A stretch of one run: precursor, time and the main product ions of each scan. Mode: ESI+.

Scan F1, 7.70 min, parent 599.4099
(123.113 14)
(138.105 10)
(141.132 10)
(165.092 20)
(179.071 15)
(183.116 15)
(193.123 10)
(201.077 10)
(207.139 12)
(213.054 11)
(214.141 10)
(221.152 35)
(236.084 13)
(239.083 10)
(243.167 11)
(247.167 13)
(256.056 13)
(265.163 12)
(285.114 10)
(309.171 16)
(345.242 100)
(346.244 13)
(369.114 30)
(380.108 21)
(385.149 11)
(391.277 10)
(437.188 13)
(441.746 10)
(475.208 12)
(493.740 10)
(506.070 11)
(507.332 12)
(546.186 10)
(553.227 12)
(597.239 20)
(599.416 80)

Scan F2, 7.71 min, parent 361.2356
(81.029 9)
(141.024 10)
(149.023 6)
(151.045 8)
(153.026 5)
(209.110 11)
(216.174 8)
(219.176 10)
(229.086 12)
(243.094 6)
(257.019 14)
(259.169 7)
(260.163 9)
(265.142 9)
(267.078 11)
(271.056 10)
(280.838 6)
(288.958 7)
(290.103 5)
(298.080 7)
(303.054 5)
(303.160 7)
(303.185 11)
(315.191 13)
(318.076 13)
(337.207 8)
(339.867 8)
(341.076 8)
(341.242 8)
(343.082 7)
(353.193 7)
(359.112 25)
(359.195 11)
(359.220 17)
(359.259 9)
(361.240 100)

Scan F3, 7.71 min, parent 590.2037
(81.032 4)
(123.042 5)
(125.057 5)
(183.096 4)
(226.051 4)
(229.079 4)
(264.056 3)
(265.086 7)
(265.109 7)
(266.074 3)
(267.055 6)
(268.061 10)
(280.063 3)
(282.076 7)
(285.047 3)
(294.074 12)
(306.081 4)
(308.096 11)
(309.060 4)
(310.070 17)
(310.107 4)
(322.107 3)
(323.117 3)
(324.117 7)
(329.244 4)
(338.107 8)
(345.249 9)
(349.152 7)
(350.142 3)
(371.078 3)
(476.130 3)
(514.120 6)
(549.263 5)
(560.154 7)
(561.153 3)
(590.204 100)

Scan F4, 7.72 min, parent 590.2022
(81.030 4)
(223.134 3)
(226.047 3)
(244.179 4)
(256.059 3)
(265.084 8)
(266.080 3)
(267.053 4)
(268.062 9)
(269.062 4)
(282.078 4)
(294.071 3)
(307.114 3)
(308.093 10)
(310.069 4)
(310.108 12)
(322.103 3)
(324.119 9)
(331.222 4)
(338.054 3)
(338.098 12)
(345.238 3)
(349.142 9)
(350.143 3)
(361.236 6)
(371.106 4)
(405.137 3)
(440.111 3)
(486.116 3)
(498.078 3)
(502.150 3)
(544.163 8)
(549.254 4)
(560.155 6)
(562.166 3)
(590.203 100)

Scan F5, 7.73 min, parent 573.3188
(80.928 11)
(81.032 29)
(84.959 12)
(123.048 11)
(125.056 11)
(175.145 13)
(176.142 11)
(189.060 13)
(203.151 13)
(229.089 20)
(235.129 11)
(243.174 45)
(247.066 13)
(251.060 12)
(252.083 13)
(261.035 12)
(283.116 12)
(327.169 17)
(329.080 15)
(345.241 100)
(346.243 19)
(349.142 44)
(361.062 14)
(367.145 14)
(374.433 12)
(387.111 17)
(389.132 20)
(390.148 12)
(420.147 13)
(510.143 13)
(523.434 15)
(537.256 25)
(553.242 36)
(570.305 16)
(570.345 13)
(571.135 14)

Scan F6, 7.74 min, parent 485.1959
(97.062 5)
(131.050 21)
(159.045 10)
(175.040 11)
(187.038 5)
(187.151 5)
(188.045 6)
(189.054 100)
(190.056 19)
(196.086 5)
(203.070 45)
(212.082 8)
(223.895 5)
(229.086 14)
(230.088 5)
(243.107 7)
(244.088 6)
(255.104 22)
(259.098 12)
(267.101 5)
(269.118 6)
(270.118 6)
(275.073 5)
(283.133 15)
(284.152 10)
(309.151 5)
(377.101 12)
(405.231 5)
(443.149 5)
(470.136 5)
(470.228 5)
(483.081 6)
(483.260 11)
(483.309 5)
(483.378 6)
(485.199 79)

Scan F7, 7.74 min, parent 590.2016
(81.031 10)
(126.062 7)
(164.054 9)
(229.091 11)
(243.170 21)
(254.045 8)
(256.066 9)
(259.259 7)
(265.080 9)
(267.119 10)
(280.088 8)
(285.054 6)
(287.076 7)
(301.943 7)
(306.111 12)
(307.087 7)
(308.094 15)
(310.112 11)
(313.030 7)
(338.104 16)
(339.103 8)
(345.240 34)
(346.238 8)
(347.150 7)
(349.140 37)
(350.145 8)
(361.192 14)
(362.195 7)
(409.202 7)
(410.145 7)
(514.109 12)
(544.164 9)
(545.328 7)
(546.167 7)
(587.278 7)
(590.202 100)

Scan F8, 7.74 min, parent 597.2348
(139.073 7)
(187.107 8)
(213.054 9)
(215.094 9)
(215.138 8)
(220.115 12)
(222.159 11)
(273.978 7)
(275.130 10)
(280.077 7)
(303.131 10)
(309.173 12)
(319.167 8)
(338.107 12)
(387.102 8)
(419.241 8)
(434.189 7)
(438.224 11)
(447.216 12)
(463.212 8)
(465.222 15)
(475.220 22)
(479.253 9)
(494.235 13)
(507.232 12)
(508.242 12)
(520.207 11)
(521.220 8)
(525.253 12)
(527.254 11)
(549.215 9)
(553.247 19)
(554.251 12)
(555.338 10)
(594.248 8)
(597.232 100)

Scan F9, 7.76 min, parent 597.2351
(147.037 12)
(153.091 14)
(181.092 12)
(239.145 13)
(244.062 15)
(244.111 13)
(253.023 12)
(264.083 12)
(265.039 17)
(272.900 13)
(313.041 13)
(338.090 12)
(349.139 16)
(362.093 16)
(366.179 12)
(371.110 12)
(374.082 13)
(381.194 13)
(401.125 12)
(437.198 18)
(449.101 14)
(451.220 17)
(452.218 14)
(463.216 17)
(464.222 19)
(483.149 25)
(491.234 14)
(509.221 13)
(525.249 19)
(536.236 13)
(542.214 16)
(553.239 15)
(572.189 13)
(594.278 14)
(594.381 14)
(597.236 100)

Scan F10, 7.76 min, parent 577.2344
(113.059 7)
(123.008 8)
(123.044 9)
(123.079 8)
(137.018 7)
(158.977 6)
(173.006 13)
(175.046 7)
(222.199 6)
(232.984 7)
(244.176 9)
(250.179 9)
(291.170 7)
(330.076 10)
(333.072 7)
(345.236 15)
(346.243 28)
(349.143 100)
(350.146 9)
(373.128 7)
(387.056 6)
(407.110 7)
(420.014 6)
(431.179 7)
(437.069 7)
(442.184 7)
(452.773 7)
(453.195 8)
(467.568 7)
(493.144 6)
(515.188 7)
(529.494 7)
(531.192 9)
(537.689 7)
(575.302 12)
(577.239 32)

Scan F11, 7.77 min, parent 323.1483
(133.104 3)
(149.024 3)
(164.949 3)
(169.099 3)
(171.083 3)
(179.068 5)
(199.039 3)
(201.089 5)
(211.072 6)
(211.203 3)
(213.054 4)
(215.112 3)
(224.981 3)
(225.057 3)
(229.083 6)
(230.090 4)
(230.930 3)
(232.066 5)
(239.072 6)
(243.104 4)
(253.082 3)
(253.123 3)
(255.067 7)
(265.162 3)
(268.770 3)
(271.071 3)
(281.080 38)
(282.078 4)
(290.080 4)
(297.116 3)
(298.810 3)
(299.093 5)
(302.685 3)
(321.142 3)
(321.237 6)
(323.149 100)

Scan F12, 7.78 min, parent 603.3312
(81.032 14)
(124.118 9)
(126.060 9)
(133.100 13)
(135.081 12)
(139.009 10)
(163.151 18)
(174.142 8)
(175.037 9)
(182.071 9)
(189.059 8)
(196.051 9)
(218.928 7)
(225.164 8)
(231.081 7)
(243.175 36)
(253.002 8)
(254.995 9)
(280.134 15)
(281.072 13)
(287.211 8)
(303.048 10)
(307.163 8)
(313.160 7)
(328.119 8)
(345.241 100)
(346.247 11)
(349.144 55)
(357.171 11)
(357.324 8)
(363.227 8)
(371.097 9)
(438.793 10)
(540.952 9)
(585.626 8)
(600.301 9)

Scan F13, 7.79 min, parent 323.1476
(134.039 3)
(139.077 4)
(155.087 3)
(174.993 5)
(178.013 3)
(182.073 3)
(185.060 3)
(191.036 3)
(198.065 3)
(201.094 3)
(203.031 3)
(211.080 4)
(213.053 9)
(221.058 4)
(221.101 3)
(228.072 3)
(229.087 6)
(239.065 7)
(241.052 8)
(241.087 4)
(250.930 4)
(255.059 3)
(273.075 3)
(277.227 4)
(280.130 3)
(281.083 29)
(282.038 3)
(282.097 3)
(299.084 7)
(303.084 3)
(307.121 6)
(313.098 3)
(321.125 3)
(321.200 3)
(321.242 6)
(323.148 100)

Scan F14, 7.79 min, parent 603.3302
(81.028 17)
(81.069 15)
(95.081 11)
(113.061 17)
(119.085 15)
(121.100 14)
(123.041 12)
(125.058 40)
(139.005 11)
(165.068 11)
(170.107 12)
(203.184 14)
(213.053 11)
(243.169 22)
(244.173 17)
(259.014 16)
(259.099 14)
(263.064 13)
(273.082 16)
(279.133 11)
(280.127 13)
(281.073 36)
(298.081 13)
(320.988 12)
(345.240 100)
(346.239 32)
(349.143 54)
(349.244 14)
(353.162 13)
(358.982 11)
(363.210 41)
(363.252 20)
(373.263 11)
(461.144 15)
(519.178 12)
(600.409 14)

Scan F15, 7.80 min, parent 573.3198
(80.946 9)
(81.032 44)
(81.073 9)
(125.057 33)
(127.044 8)
(136.974 8)
(191.072 7)
(213.051 8)
(231.024 8)
(243.169 29)
(249.158 13)
(251.070 12)
(251.129 7)
(253.260 15)
(259.174 8)
(261.178 11)
(277.968 7)
(284.042 7)
(299.194 8)
(303.057 13)
(305.112 7)
(314.819 10)
(327.293 14)
(329.243 9)
(333.043 9)
(345.241 100)
(345.311 11)
(346.250 13)
(347.094 9)
(349.061 10)
(349.140 64)
(350.141 7)
(361.070 16)
(437.345 8)
(444.115 7)
(562.247 7)

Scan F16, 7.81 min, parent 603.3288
(85.065 8)
(144.094 8)
(163.141 10)
(165.024 8)
(179.104 13)
(222.084 8)
(243.171 37)
(244.174 21)
(248.056 9)
(252.960 8)
(279.060 8)
(281.082 36)
(282.051 8)
(287.198 14)
(303.187 8)
(329.145 10)
(335.162 8)
(345.240 100)
(346.245 26)
(349.139 79)
(362.246 8)
(363.156 8)
(363.210 9)
(371.098 8)
(377.343 8)
(378.114 8)
(390.194 9)
(396.066 9)
(451.978 8)
(457.161 11)
(467.139 11)
(467.174 8)
(476.221 9)
(487.687 12)
(505.243 8)
(582.300 9)

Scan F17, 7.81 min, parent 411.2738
(83.084 12)
(105.070 11)
(121.066 34)
(121.103 12)
(149.138 10)
(159.119 11)
(177.019 58)
(181.082 20)
(189.128 12)
(195.026 40)
(201.154 15)
(209.148 15)
(223.103 10)
(229.046 13)
(233.077 15)
(243.054 11)
(243.182 11)
(251.084 13)
(255.051 10)
(269.087 12)
(271.017 11)
(282.086 11)
(285.032 12)
(286.042 11)
(290.081 12)
(297.086 29)
(298.081 28)
(308.111 10)
(331.089 14)
(353.137 95)
(367.174 15)
(398.122 14)
(401.099 11)
(409.218 19)
(409.751 11)
(411.273 100)

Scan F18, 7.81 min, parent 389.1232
(97.063 32)
(105.071 21)
(139.009 22)
(149.043 41)
(161.093 22)
(167.057 63)
(199.076 26)
(217.049 23)
(223.063 100)
(225.041 69)
(229.084 60)
(237.077 31)
(248.987 26)
(258.089 30)
(265.309 21)
(285.079 21)
(297.085 41)
(299.067 51)
(313.030 22)
(315.259 24)
(327.057 22)
(331.084 84)
(332.086 35)
(333.056 23)
(333.088 24)
(346.248 23)
(349.143 80)
(355.072 29)
(356.091 50)
(356.129 24)
(359.095 33)
(369.103 47)
(371.279 65)
(377.103 29)
(379.125 40)
(382.114 23)

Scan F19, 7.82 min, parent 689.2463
(229.091 7)
(385.139 12)
(400.151 20)
(412.154 7)
(414.165 12)
(415.161 9)
(428.187 13)
(429.192 9)
(430.198 7)
(455.171 7)
(458.201 7)
(473.181 11)
(481.142 7)
(483.161 13)
(485.180 9)
(511.193 9)
(514.179 7)
(539.202 8)
(557.243 15)
(558.241 13)
(560.248 9)
(574.244 11)
(575.266 6)
(585.239 14)
(586.235 11)
(587.234 11)
(602.234 35)
(603.247 30)
(604.222 9)
(629.220 6)
(645.262 21)
(646.252 12)
(663.258 7)
(671.240 16)
(687.217 6)
(689.248 100)

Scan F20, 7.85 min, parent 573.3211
(81.032 19)
(85.065 6)
(113.964 8)
(125.058 31)
(132.990 7)
(133.969 7)
(165.055 16)
(202.876 6)
(229.091 8)
(240.069 6)
(243.171 23)
(244.174 12)
(248.109 7)
(250.174 9)
(252.980 6)
(281.150 7)
(303.012 7)
(305.056 6)
(317.206 8)
(319.149 6)
(324.085 8)
(325.120 6)
(327.149 7)
(328.076 10)
(341.292 7)
(345.241 100)
(346.202 6)
(346.235 9)
(347.248 6)
(349.144 40)
(359.190 10)
(361.207 6)
(415.088 9)
(507.234 6)
(548.192 8)
(549.259 7)

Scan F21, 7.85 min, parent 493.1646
(151.041 5)
(178.073 7)
(191.178 4)
(243.106 7)
(251.071 18)
(252.097 5)
(256.997 4)
(265.053 7)
(265.084 100)
(266.080 12)
(267.108 10)
(268.103 5)
(269.078 6)
(272.073 5)
(273.067 5)
(276.197 4)
(281.065 6)
(282.084 5)
(329.248 5)
(341.048 5)
(356.880 4)
(369.107 10)
(372.114 5)
(379.093 6)
(381.201 5)
(386.128 4)
(387.124 6)
(395.119 5)
(431.354 8)
(475.341 6)
(477.282 5)
(490.241 4)
(490.345 7)
(491.232 5)
(491.305 7)
(491.364 7)

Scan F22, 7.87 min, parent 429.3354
(123.115 19)
(125.131 17)
(135.111 17)
(147.039 18)
(151.075 100)
(153.127 26)
(162.921 19)
(171.097 17)
(177.094 53)
(179.104 18)
(191.110 27)
(192.110 17)
(199.058 18)
(201.048 19)
(205.125 36)
(213.114 20)
(229.094 23)
(304.999 18)
(309.091 17)
(323.147 17)
(359.068 18)
(363.192 17)
(365.273 25)
(369.241 24)
(381.072 18)
(385.082 18)
(387.249 18)
(391.080 18)
(393.293 18)
(411.204 23)
(420.148 17)
(426.762 17)
(427.242 22)
(427.267 29)
(427.304 21)
(429.339 64)

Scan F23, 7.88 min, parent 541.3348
(81.070 5)
(135.116 4)
(185.043 5)
(188.788 4)
(225.073 6)
(259.095 6)
(281.078 100)
(282.087 10)
(283.081 4)
(299.086 12)
(300.092 6)
(337.281 4)
(401.115 6)
(402.130 7)
(507.516 4)
(541.333 87)

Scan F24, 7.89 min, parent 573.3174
(81.030 19)
(99.081 5)
(125.056 14)
(146.059 4)
(150.903 5)
(163.150 17)
(179.065 4)
(215.081 5)
(229.083 8)
(242.069 5)
(243.172 29)
(251.071 5)
(252.070 4)
(259.098 5)
(261.185 5)
(266.148 4)
(323.221 5)
(329.229 4)
(331.005 4)
(343.235 6)
(345.242 100)
(346.237 13)
(347.036 5)
(349.139 37)
(360.182 5)
(362.058 5)
(379.072 10)
(380.106 5)
(419.136 6)
(436.159 7)
(491.079 5)
(520.799 4)
(571.280 5)
(573.320 5)

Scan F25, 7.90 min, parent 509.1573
(144.995 6)
(153.092 6)
(176.798 5)
(177.054 7)
(202.973 8)
(240.986 5)
(251.067 31)
(252.074 16)
(252.122 5)
(265.087 44)
(267.103 10)
(269.049 7)
(269.078 8)
(272.094 5)
(272.290 5)
(280.131 9)
(281.078 100)
(281.114 9)
(282.082 12)
(284.990 6)
(287.070 9)
(297.978 5)
(299.088 31)
(300.087 6)
(344.850 5)
(361.086 5)
(383.156 7)
(401.109 5)
(417.492 5)
(421.085 5)
(479.213 5)
(506.356 9)
(507.163 5)
(507.300 5)
(507.335 8)
(507.434 9)

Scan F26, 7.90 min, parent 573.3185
(81.031 34)
(81.071 6)
(87.043 6)
(95.029 6)
(125.057 24)
(146.110 6)
(147.120 6)
(161.103 8)
(164.156 5)
(165.054 16)
(170.905 6)
(207.063 6)
(229.091 8)
(241.070 7)
(243.170 45)
(244.181 12)
(251.067 6)
(253.069 6)
(259.097 7)
(278.711 9)
(300.156 6)
(325.354 6)
(328.162 6)
(331.058 7)
(345.241 100)
(346.246 22)
(349.141 53)
(361.056 6)
(378.105 6)
(390.118 7)
(395.269 7)
(427.101 5)
(458.184 6)
(469.185 7)
(507.219 7)
(547.195 7)

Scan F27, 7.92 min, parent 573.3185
(81.031 29)
(107.085 5)
(125.058 11)
(163.151 10)
(237.109 4)
(243.173 30)
(251.068 6)
(265.071 4)
(327.148 5)
(335.039 4)
(345.241 100)
(346.244 38)
(349.147 24)
(350.141 4)
(537.259 5)

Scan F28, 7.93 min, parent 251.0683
(95.087 12)
(97.099 6)
(113.062 15)
(123.045 13)
(125.002 9)
(141.017 8)
(145.019 12)
(153.036 12)
(155.974 12)
(168.971 10)
(169.153 11)
(185.056 7)
(195.069 33)
(197.049 14)
(209.073 10)
(251.066 100)

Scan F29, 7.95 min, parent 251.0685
(83.082 6)
(123.087 4)
(134.943 4)
(142.967 8)
(167.031 7)
(169.156 3)
(178.038 8)
(183.173 6)
(195.062 16)
(206.089 6)
(210.068 8)
(211.120 5)
(226.932 2)
(233.185 3)
(249.150 5)
(251.066 100)

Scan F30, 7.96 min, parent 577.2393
(81.030 12)
(112.080 5)
(125.057 7)
(147.114 5)
(149.121 4)
(180.056 4)
(198.036 4)
(221.070 6)
(230.040 4)
(237.101 4)
(238.926 4)
(244.187 4)
(258.003 5)
(281.076 4)
(319.220 5)
(320.847 4)
(323.155 7)
(341.997 4)
(345.239 17)
(346.241 15)
(349.141 55)
(350.153 10)
(350.214 4)
(366.065 6)
(367.282 5)
(451.757 8)
(484.194 5)
(484.321 4)
(507.212 6)
(517.336 6)
(537.255 9)
(538.264 9)
(547.204 6)
(557.322 5)
(575.389 5)
(577.242 100)

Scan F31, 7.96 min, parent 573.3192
(81.031 27)
(107.087 14)
(125.057 22)
(134.040 8)
(153.072 8)
(165.056 12)
(181.050 8)
(191.095 8)
(204.181 9)
(243.172 37)
(244.178 12)
(251.110 10)
(257.100 8)
(261.177 9)
(311.137 8)
(324.251 9)
(343.213 17)
(345.245 100)
(346.248 36)
(349.145 23)
(350.137 9)
(379.076 9)
(386.277 8)
(441.196 8)
(445.136 12)
(459.223 10)
(460.185 10)
(469.180 9)
(475.494 10)
(507.235 8)
(518.205 8)
(531.551 9)
(537.242 13)
(552.190 10)
(555.199 8)
(571.312 8)

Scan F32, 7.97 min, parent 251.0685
(97.066 4)
(107.086 7)
(123.046 6)
(151.079 3)
(172.951 6)
(183.089 6)
(185.060 6)
(195.065 21)
(208.109 7)
(226.979 6)
(228.090 7)
(229.069 4)
(233.154 5)
(235.098 7)
(235.169 5)
(237.021 7)
(251.069 100)

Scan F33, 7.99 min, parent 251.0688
(82.073 12)
(91.057 11)
(93.069 16)
(95.083 16)
(99.076 6)
(110.977 8)
(118.919 30)
(123.010 17)
(136.932 39)
(145.062 16)
(154.941 36)
(164.960 32)
(165.087 12)
(165.126 17)
(166.076 17)
(168.009 9)
(172.954 11)
(187.072 10)
(192.960 12)
(198.020 18)
(200.985 39)
(204.065 16)
(211.009 11)
(218.084 12)
(218.976 16)
(219.007 16)
(223.097 17)
(228.980 13)
(245.117 14)
(247.996 13)
(249.181 13)
(251.070 100)

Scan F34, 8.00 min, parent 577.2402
(150.027 2)
(163.083 4)
(165.014 2)
(170.981 5)
(214.062 3)
(243.171 3)
(251.138 3)
(267.714 3)
(319.229 3)
(321.142 3)
(337.119 2)
(345.250 7)
(346.245 4)
(349.144 21)
(350.150 6)
(367.083 3)
(367.144 3)
(403.140 4)
(405.093 2)
(413.122 3)
(423.101 2)
(423.144 3)
(438.131 7)
(461.188 3)
(463.178 2)
(475.166 2)
(507.242 9)
(508.204 3)
(508.252 4)
(515.167 4)
(516.259 3)
(537.250 36)
(538.259 9)
(547.188 3)
(548.203 3)
(577.239 100)

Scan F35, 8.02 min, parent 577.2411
(116.070 5)
(141.073 4)
(181.085 7)
(244.178 4)
(252.080 4)
(264.954 4)
(271.068 5)
(302.101 3)
(317.244 4)
(319.128 5)
(325.214 4)
(332.176 4)
(339.293 5)
(341.064 4)
(345.246 10)
(346.242 7)
(349.142 36)
(350.145 10)
(403.130 4)
(404.138 5)
(410.266 4)
(411.041 4)
(411.078 10)
(443.124 4)
(455.192 4)
(507.195 9)
(507.247 23)
(508.257 3)
(509.214 5)
(531.193 4)
(537.253 30)
(538.253 21)
(539.256 6)
(547.192 11)
(575.229 7)
(577.242 100)

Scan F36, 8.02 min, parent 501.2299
(107.088 7)
(117.095 8)
(121.066 9)
(123.079 6)
(136.931 8)
(154.943 14)
(164.964 35)
(182.973 24)
(190.060 7)
(196.992 7)
(200.983 36)
(207.133 8)
(218.996 18)
(220.986 11)
(229.050 11)
(229.083 9)
(236.149 11)
(243.101 15)
(257.004 11)
(259.100 20)
(317.183 10)
(319.190 13)
(323.193 6)
(337.204 23)
(340.079 7)
(380.804 7)
(414.300 6)
(427.190 11)
(473.208 33)
(474.202 12)
(477.209 8)
(498.362 11)
(499.308 7)
(499.363 10)
(499.659 7)
(501.231 100)

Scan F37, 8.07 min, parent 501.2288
(91.055 10)
(118.920 21)
(121.106 11)
(136.929 26)
(148.124 14)
(164.965 33)
(173.063 17)
(182.970 39)
(200.986 43)
(203.073 14)
(204.076 13)
(207.966 12)
(212.980 14)
(218.995 17)
(224.987 10)
(238.998 19)
(243.102 22)
(257.012 14)
(259.101 63)
(270.202 12)
(297.132 11)
(298.090 12)
(317.176 34)
(319.188 23)
(337.205 63)
(385.099 11)
(398.179 16)
(427.185 17)
(452.679 12)
(455.193 14)
(469.368 11)
(470.338 10)
(473.201 50)
(499.339 29)
(499.381 17)
(501.236 100)

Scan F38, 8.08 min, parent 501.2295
(113.059 7)
(136.931 26)
(163.113 9)
(182.975 21)
(189.060 8)
(200.982 17)
(213.055 13)
(224.984 8)
(229.082 9)
(239.008 11)
(243.097 9)
(248.059 8)
(253.149 10)
(257.010 21)
(259.103 19)
(273.072 7)
(281.097 9)
(282.079 9)
(302.114 8)
(316.161 7)
(335.188 9)
(336.904 8)
(337.210 18)
(338.206 10)
(384.119 12)
(386.124 7)
(427.180 8)
(445.223 13)
(456.206 16)
(473.208 23)
(474.209 28)
(479.142 7)
(498.264 8)
(499.240 9)
(499.352 18)
(501.231 100)

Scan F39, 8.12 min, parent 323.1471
(81.071 10)
(95.087 14)
(109.105 4)
(121.103 4)
(123.076 5)
(123.118 6)
(136.122 4)
(149.011 4)
(163.024 4)
(168.066 4)
(172.086 3)
(184.136 3)
(187.076 4)
(189.053 4)
(197.060 3)
(207.897 4)
(213.055 5)
(219.176 4)
(228.208 3)
(239.071 11)
(241.080 4)
(253.087 7)
(255.065 3)
(261.102 3)
(271.097 6)
(274.089 4)
(281.078 47)
(282.151 4)
(290.073 7)
(299.088 8)
(299.991 3)
(302.090 4)
(306.276 6)
(307.261 17)
(321.142 5)
(323.147 100)

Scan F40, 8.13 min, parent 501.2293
(95.039 13)
(99.041 14)
(121.029 14)
(123.042 18)
(161.124 12)
(163.122 12)
(164.962 34)
(167.051 14)
(181.084 20)
(191.051 13)
(200.984 22)
(203.185 12)
(205.032 14)
(213.061 15)
(219.065 16)
(224.972 14)
(244.113 17)
(271.034 12)
(273.233 15)
(274.100 13)
(285.040 17)
(285.260 12)
(330.076 12)
(337.206 25)
(345.097 37)
(355.267 13)
(363.147 16)
(385.121 12)
(386.114 22)
(393.235 15)
(459.012 12)
(470.337 12)
(473.187 25)
(498.360 17)
(499.364 27)
(501.233 100)

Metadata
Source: Citrus sinensis
MS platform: maXis 4G
Preparation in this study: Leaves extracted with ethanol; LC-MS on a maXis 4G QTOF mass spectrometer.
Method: maXis 4G LC-MS
Extract: ethanol
Material: leaf
Title: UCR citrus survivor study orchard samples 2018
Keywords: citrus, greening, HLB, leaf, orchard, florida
